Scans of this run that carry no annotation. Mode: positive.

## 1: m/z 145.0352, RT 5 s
60.9867;1.0
84.9598;30.5
85.9634;1.7
97.0074;10.1
98.0970;1.2
102.0758;1.1
102.9701;9.1
104.0079;1.6
116.9667;1.2
120.9807;2.5
121.9661;6.1
122.0192;100.0
126.9545;1.6
145.0373;1.0

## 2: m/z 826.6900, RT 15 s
51.0060;4.7
80.9480;25.8
96.9216;64.0
98.9191;31.5
112.8958;100.0
114.8931;45.7
159.0746;7.2
410.1675;7.1
458.8999;6.4
783.4536;8.8
822.9128;9.2

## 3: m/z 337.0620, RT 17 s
62.9821;4.0
72.0810;1.9
80.9480;5.0
132.0032;20.0
134.0186;1.5
138.0525;7.7
140.0682;1.6
146.0189;7.1
160.0345;4.0
162.0506;1.9
164.0294;4.3
175.0454;9.8
178.0087;6.9
182.0423;1.6
189.0610;1.6
203.0766;15.6
204.0244;31.1
217.0561;7.8
221.0521;1.9
221.0875;6.1
233.0510;6.5
235.0659;2.2
247.0665;6.3
261.0457;3.7
265.0651;1.8
279.0560;18.5
293.0743;1.4
337.0617;100.0

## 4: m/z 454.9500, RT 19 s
63.0772;1.5
80.9480;39.4
96.9218;3.6
164.9299;2.1
209.2630;1.9
235.8858;1.8
381.0258;2.2
396.9910;100.0
397.9922;4.0
408.9850;7.0
418.9801;31.6
454.9480;3.3

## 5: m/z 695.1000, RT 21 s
62.9823;3.0
108.0387;3.5
138.0522;3.5
199.9909;9.2
203.0782;4.1
204.0240;26.1
269.0476;38.1
279.0557;6.7
312.9984;4.1
315.0802;15.6
337.0615;95.5
338.0608;5.9
359.0439;100.0
381.0229;4.5
386.6620;4.0
403.0078;17.5
475.8951;5.4

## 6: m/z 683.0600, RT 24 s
57.9313;5.4
59.9503;5.2
61.0049;5.9
72.0811;13.3
315.0787;100.0
316.0844;15.2
353.0276;13.4
390.9823;49.3
408.9845;34.6
436.7851;7.5
562.7822;9.9

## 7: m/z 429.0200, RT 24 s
56.9653;8.3
83.0568;1.3
125.1076;1.7
164.0223;1.5
181.0650;2.3
182.0334;1.6
199.0754;9.3
201.0555;1.8
225.0549;23.5
231.0656;2.1
243.0652;25.6
245.0445;2.1
251.0314;1.9
261.0753;7.6
269.0440;15.0
287.0550;59.0
288.0590;2.1
305.0665;18.2
307.7341;1.5
320.1480;1.7
331.0446;100.0
332.0468;7.1
349.0567;6.1

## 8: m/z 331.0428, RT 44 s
56.9652;47.2
72.9599;4.2
125.1072;11.9
128.0019;3.2
142.0172;10.1
144.0328;3.2
156.0331;3.4
160.0282;3.3
162.0441;3.7
164.0231;14.2
172.0283;9.3
182.0336;8.3
190.0385;4.6
197.0593;3.5
199.0752;21.7
200.0232;4.1
201.0542;8.9
213.0539;7.4
217.0863;11.6
225.0547;70.0
231.0652;11.2
243.0652;71.9
245.0447;3.4
261.0755;16.2
269.0449;38.1
287.0547;100.0
288.0584;4.1
305.0656;39.7

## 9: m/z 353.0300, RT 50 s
79.0594;4.9
83.1000;5.1
85.9716;5.0
96.9574;13.8
183.9876;7.6
309.0356;13.1
317.3152;6.6
353.0268;100.0

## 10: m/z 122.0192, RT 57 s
65.0388;1.3
78.9970;2.7
79.0540;1.4
84.9597;1.2
95.0491;2.5
97.0076;28.6
99.0031;2.0
100.0240;1.6
104.0089;1.6
120.0236;1.5
122.0191;100.0

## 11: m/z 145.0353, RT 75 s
56.9650;1.2
78.9970;1.8
84.9598;27.2
97.0076;9.9
102.9701;5.7
116.9976;1.1
118.0651;20.9
120.0237;1.2
120.9810;2.0
122.0192;100.0
123.0227;1.2
145.0350;1.4

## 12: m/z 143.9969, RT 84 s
56.9652;1.6
78.9970;1.4
84.9598;100.0
97.0076;11.7
98.0965;1.3
102.0131;1.4
102.9702;24.4
120.0237;32.0
120.9808;10.2
122.0193;33.2

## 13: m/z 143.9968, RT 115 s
56.9652;1.5
78.9973;2.7
84.9597;100.0
97.0075;11.0
102.0132;1.1
102.9702;21.2
120.0235;34.6
120.9808;10.8
122.0192;36.0
125.9864;1.1
134.0127;1.2
143.9972;1.0

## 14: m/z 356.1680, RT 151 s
84.9823;3.3
90.9766;4.1
356.1697;100.0

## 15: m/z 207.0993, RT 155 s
60.8864;3.6
84.9596;100.0
102.9699;25.9
120.9807;7.0
125.9863;8.0
143.9967;27.1
149.0593;5.8
207.0991;84.9

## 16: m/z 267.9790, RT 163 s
60.9492;1.8
77.0937;2.3
83.0207;2.2
90.0061;2.0
95.9240;2.0
117.0572;34.9
143.0731;27.7
145.0522;3.1
225.9684;100.0
226.9742;2.6
249.9686;4.5
267.9791;30.9

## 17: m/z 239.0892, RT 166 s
120.0807;24.5
122.0580;7.0
204.1169;6.6
239.0890;100.0

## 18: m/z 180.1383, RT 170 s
56.9652;99.2
72.9373;2.1
97.9914;37.1
113.9635;5.7
116.0019;44.6
116.9717;21.7
123.0676;10.1
134.0123;37.4
139.9878;3.0
141.0704;2.8
148.9617;3.3
153.0695;4.4
155.8880;2.8
156.9704;2.4
165.0693;10.5
166.0775;34.5
180.1378;100.0

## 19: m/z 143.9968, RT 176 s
56.9652;3.6
60.9580;1.4
70.0128;1.1
78.9972;1.8
79.0179;8.8
84.9597;100.0
88.0232;8.0
97.0076;14.4
98.0964;1.6
102.0128;1.8
102.9702;28.3
104.0083;1.0
120.0235;45.2
120.9807;11.2
122.0191;56.6
134.0125;1.1
143.9965;1.2

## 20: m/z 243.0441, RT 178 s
53.0301;1.9
56.9653;5.4
86.0644;2.2
91.0543;30.3
92.0575;3.7
179.0013;14.1
197.0119;100.0
215.0227;38.8
219.0241;2.6
220.0290;4.3
227.0798;2.7

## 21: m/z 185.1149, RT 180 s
62.0471;2.4
74.0071;2.5
84.9597;100.0
102.9701;15.4
120.9810;4.5
143.9966;18.5
162.0076;15.5
185.1148;79.8

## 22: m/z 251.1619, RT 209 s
61.0000;4.0
72.9923;4.5
118.9244;4.4
218.7543;4.9
251.1613;100.0

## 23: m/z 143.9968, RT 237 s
56.9652;3.1
60.9186;1.0
60.9581;5.4
70.0128;1.7
71.9520;2.1
77.9221;1.2
78.9969;1.4
79.0180;15.3
84.9597;100.0
88.0231;13.7
97.0075;19.1
98.0960;1.3
102.0130;1.4
102.9701;26.8
104.0084;1.5
120.0234;47.4
120.9806;12.7
121.9661;6.6
122.0191;85.3
134.0123;1.4

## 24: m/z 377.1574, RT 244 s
91.9129;10.8
280.0770;7.7
302.0833;7.1
377.1570;100.0

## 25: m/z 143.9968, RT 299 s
55.0547;1.8
56.9653;4.3
60.9581;9.4
61.0009;1.5
62.9295;14.5
70.0128;2.4
79.0181;46.4
84.9597;93.7
88.0232;35.8
97.0075;13.3
102.9700;17.7
103.9556;4.1
116.9720;2.5
120.0234;21.5
120.9647;9.0
120.9807;10.0
121.9661;100.0
122.0191;73.0

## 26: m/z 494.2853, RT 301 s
128.9801;6.5
177.8395;7.0
229.8624;7.4
281.0812;7.1
304.3321;7.0
403.3299;6.3
494.2836;100.0

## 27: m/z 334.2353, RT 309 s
286.6923;6.8
316.2628;100.0
334.2354;41.5

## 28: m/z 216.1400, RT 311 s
80.9480;13.0
90.8877;2.9
92.9002;5.7
133.9270;14.5
151.9374;46.9
156.1481;3.5
187.0989;4.1
188.1069;4.4
188.1450;3.0
216.1385;100.0

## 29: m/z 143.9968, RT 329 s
56.9652;12.2
60.9581;10.5
62.9296;20.1
63.9744;2.2
70.0129;14.0
79.0180;96.8
84.9597;98.3
88.0232;70.2
97.0076;14.2
98.0967;3.6
102.9703;29.3
103.9554;11.5
120.0235;26.0
120.9649;10.8
120.9809;10.9
121.9661;100.0
122.0191;85.4
143.9970;2.8

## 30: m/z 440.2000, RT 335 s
72.0153;14.9
101.0554;17.7
104.1248;18.9
118.0952;16.4
440.2016;100.0

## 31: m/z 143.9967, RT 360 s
56.9652;15.3
60.9581;4.6
62.9295;12.3
70.0129;12.3
79.0180;100.0
84.9598;76.8
85.0177;2.3
88.0232;69.2
97.0076;4.6
102.9703;17.6
103.9555;4.4
120.0235;17.4
120.9646;5.2
120.9808;10.1
121.9661;58.6
122.0191;36.9
123.9692;2.1

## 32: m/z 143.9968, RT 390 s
56.9652;13.0
60.9581;3.6
62.9295;18.4
70.0128;9.6
79.0180;100.0
84.9597;38.9
88.0232;80.6
97.0073;3.1
97.0283;2.3
98.0967;2.8
102.9701;9.0
103.9555;4.9
120.0235;5.0
120.9648;10.7
120.9806;4.2
121.9661;88.8
122.0192;23.1
129.1515;2.3

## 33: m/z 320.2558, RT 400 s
51.5863;4.5
64.4453;5.2
101.3287;5.3
104.0917;5.2
111.7084;4.6
135.4141;5.7
143.4384;6.1
279.4619;6.1
320.2563;100.0

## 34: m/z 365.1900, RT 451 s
53.9162;1.9
72.9374;4.0
109.1011;2.5
279.1039;15.4
281.1196;28.2
283.1355;10.4
287.0829;2.6
299.1291;23.7
301.1453;100.0
319.1185;3.6
319.1564;87.7
320.1590;4.8
324.1586;3.4
337.1663;5.1
342.1703;3.2
343.9568;2.4

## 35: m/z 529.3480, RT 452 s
65.9466;2.5
231.0962;12.3
262.9356;2.6
278.7391;2.8
305.1718;3.9
334.0469;2.9
353.6633;3.2
361.2327;100.0
362.2341;5.4
512.6063;2.9
529.3478;16.6

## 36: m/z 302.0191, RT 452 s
70.0654;22.9
71.9296;4.4
72.9372;15.8
90.9477;4.5
97.0759;4.2
99.0918;4.3
99.9480;7.9
101.9636;2.8
102.0553;2.3
107.9505;3.5
108.9587;2.6
112.0995;100.0
114.9350;3.4
115.9792;2.5
116.9506;9.6
117.9588;2.8
125.9609;3.5
130.9660;4.1
132.9455;7.0
148.9773;3.2
150.9923;3.2
156.0895;3.4
157.0059;7.6
174.0082;4.2
176.9734;2.2
217.0273;3.8
243.0058;7.0
302.0190;10.7

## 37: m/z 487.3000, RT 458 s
50.0392;1.6
57.0703;33.2
64.9527;1.7
76.0300;1.6
118.9248;1.9
132.8790;1.9
188.9926;2.0
256.2518;2.0
263.0464;38.2
290.8874;2.3
319.1094;54.8
320.1117;2.9
375.1716;100.0
376.1750;8.2
420.8512;2.5
431.2336;15.5
451.3030;13.0

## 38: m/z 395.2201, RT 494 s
116.9718;32.0
116.9843;23.1
131.0000;26.6
143.0000;14.8
145.0159;20.6
157.0160;16.8
158.9949;37.3
159.0318;7.8
167.0365;14.9
170.9950;15.8
173.0110;60.0
174.9899;79.9
177.0056;49.3
181.0521;14.6
185.0107;20.3
187.0266;22.3
189.0059;84.8
191.0213;21.8
195.0676;13.5
199.0261;16.9
203.0207;29.1
209.0833;17.4
313.1674;29.9
330.1821;23.0
331.1780;100.0
348.1899;12.2
349.1885;50.1
367.1988;15.9

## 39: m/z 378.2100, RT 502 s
72.9374;6.2
90.9477;5.5
242.9681;4.2
278.0507;4.3
333.1491;15.6
335.1662;60.4
337.1820;88.8
338.1848;7.2
341.0065;3.8
355.1930;100.0
356.1954;7.9

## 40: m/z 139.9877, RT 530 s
56.9425;1.8
57.9352;16.3
72.9373;8.1
74.0966;33.2
83.0857;2.6
90.9477;2.5
98.0711;2.1
98.9612;6.8
113.9638;4.9
114.0886;2.6
116.9718;100.0
122.0712;1.6
131.9739;2.1
139.9878;4.6

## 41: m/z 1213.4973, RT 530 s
91.9130;6.3
105.9312;6.4
157.8433;6.6
234.0090;6.6
291.2647;7.8
309.1205;38.9
329.7125;7.1
330.0564;8.2
331.1030;100.0
343.1025;25.7
930.6622;8.5

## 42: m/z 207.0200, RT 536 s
74.9377;1.0
83.0604;3.3
84.9458;1.0
107.0604;1.1
113.9636;4.6
115.9640;100.0
116.0529;1.5
116.9722;6.7
124.0870;5.0
133.9745;42.7
148.0862;4.1
149.0602;1.1
156.9903;3.4
165.1134;10.5
165.9906;7.7
166.0977;3.6
184.0015;10.4
190.0972;1.9

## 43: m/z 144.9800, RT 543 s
62.9294;19.8
103.9555;10.1
120.9649;4.3
121.9661;100.0
122.9641;1.9
144.9818;4.8

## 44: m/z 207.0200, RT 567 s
115.9640;100.0
116.9719;2.1
124.0869;2.0
133.9746;40.5
156.9901;3.5
165.1136;10.6
165.9912;3.3
166.0976;2.8
184.0007;12.9

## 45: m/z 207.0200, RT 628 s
74.9378;1.0
84.9457;1.1
115.9640;100.0
116.9721;4.5
133.9745;38.6
138.9797;1.1
156.9904;4.7
165.9907;6.1
184.0014;12.3

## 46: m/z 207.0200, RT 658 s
115.9641;100.0
116.9721;5.4
133.9746;39.4
156.9912;4.1
165.9908;6.9
184.0016;10.4

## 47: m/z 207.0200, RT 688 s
115.9640;100.0
116.9725;4.2
133.9745;36.7
156.9907;3.7
165.9906;6.1
184.0011;11.1

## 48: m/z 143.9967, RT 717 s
56.9652;12.7
59.9307;2.3
60.9580;5.2
61.9281;6.2
62.9294;18.2
70.0128;9.5
79.0180;66.8
84.9598;64.6
88.0231;49.0
97.0076;5.2
97.0285;3.1
98.0965;3.1
102.9701;16.0
103.9554;9.2
116.0018;1.2
116.9718;7.6
118.9675;3.9
119.9683;3.5
120.0234;6.3
120.9648;31.7
120.9799;7.5
121.9661;100.0
122.0191;23.4
134.0125;1.3

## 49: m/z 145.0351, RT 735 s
62.9294;7.3
78.9973;1.6
84.9597;20.4
97.0076;11.3
102.9703;5.7
103.9554;4.3
104.0083;1.6
120.0238;1.9
120.9809;2.2
121.9661;39.9
122.0192;100.0
122.9642;1.0
140.0297;2.1
145.0352;1.7

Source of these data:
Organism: Homo sapiens
Instrument: Q Exactive
Clinical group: sleep deprivation
Extract: methanol-water (4:1)
Sampling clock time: 23:15
Material: blood plasma
Time: Visit1
Method: C18 positive mode Q Exactive
Data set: ONR Primary - Human-Plasma
Accession: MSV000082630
